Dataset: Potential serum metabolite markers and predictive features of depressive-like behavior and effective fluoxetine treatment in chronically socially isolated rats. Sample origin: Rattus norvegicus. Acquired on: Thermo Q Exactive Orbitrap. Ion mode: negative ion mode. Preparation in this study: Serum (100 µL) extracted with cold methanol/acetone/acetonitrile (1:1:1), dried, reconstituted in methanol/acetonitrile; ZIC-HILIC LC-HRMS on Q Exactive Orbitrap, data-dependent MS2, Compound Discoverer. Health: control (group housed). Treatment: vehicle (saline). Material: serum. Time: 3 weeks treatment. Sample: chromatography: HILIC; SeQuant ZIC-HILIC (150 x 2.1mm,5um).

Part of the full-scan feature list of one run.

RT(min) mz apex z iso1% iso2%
7.18 263.023 2.9e5 - - -
7.18 275.023 2.1e5 - - -
7.18 89.034 4.9e4 - - -
7.18 294.065 4.8e4 - - -
7.18 847.535 3.8e4 1 55 -
7.18 728.560 2.7e4 - - -
7.18 700.529 2.4e4 - - -
7.18 756.593 2.3e4 - - -
7.18 203.068 2.1e4 - - -
7.18 171.948 1.8e4 - - -
7.18 240.979 1.7e4 - - -
7.24 277.156 1.3e5 - - -
7.24 873.512 1.2e5 1 43 26
7.24 807.503 7.9e4 1 45 -
7.24 195.052 7.6e4 - - -
7.24 233.013 6.3e4 - - -
7.24 373.035 4.0e4 - - -
7.24 819.503 1.9e4 - - -
7.24 386.121 1.5e4 - - -
7.24 132.068 1.3e4 - - -
7.29 310.097 5.2e5 1 10 4
7.29 258.008 3.9e5 - - -
7.29 249.008 2.3e5 - - -
7.29 316.110 9.8e4 - - -
7.29 373.092 5.9e4 - - -
7.29 169.019 5.0e4 - - -
7.29 549.161 4.4e4 - - -
7.29 190.055 4.3e4 - - -
7.29 809.518 4.3e4 - - -
7.29 115.022 4.1e4 - - -
7.29 255.088 3.6e4 - - -
7.29 283.078 3.3e4 - - -
7.29 137.037 2.9e4 - - -
7.29 150.050 2.5e4 - - -
7.29 243.055 2.5e4 - - -
7.29 89.007 1.9e4 - - -
7.29 270.047 1.5e4 - - -
7.29 202.073 1.4e4 - - -
7.29 121.006 1.3e4 - - -
7.29 116.073 1.3e4 - - -
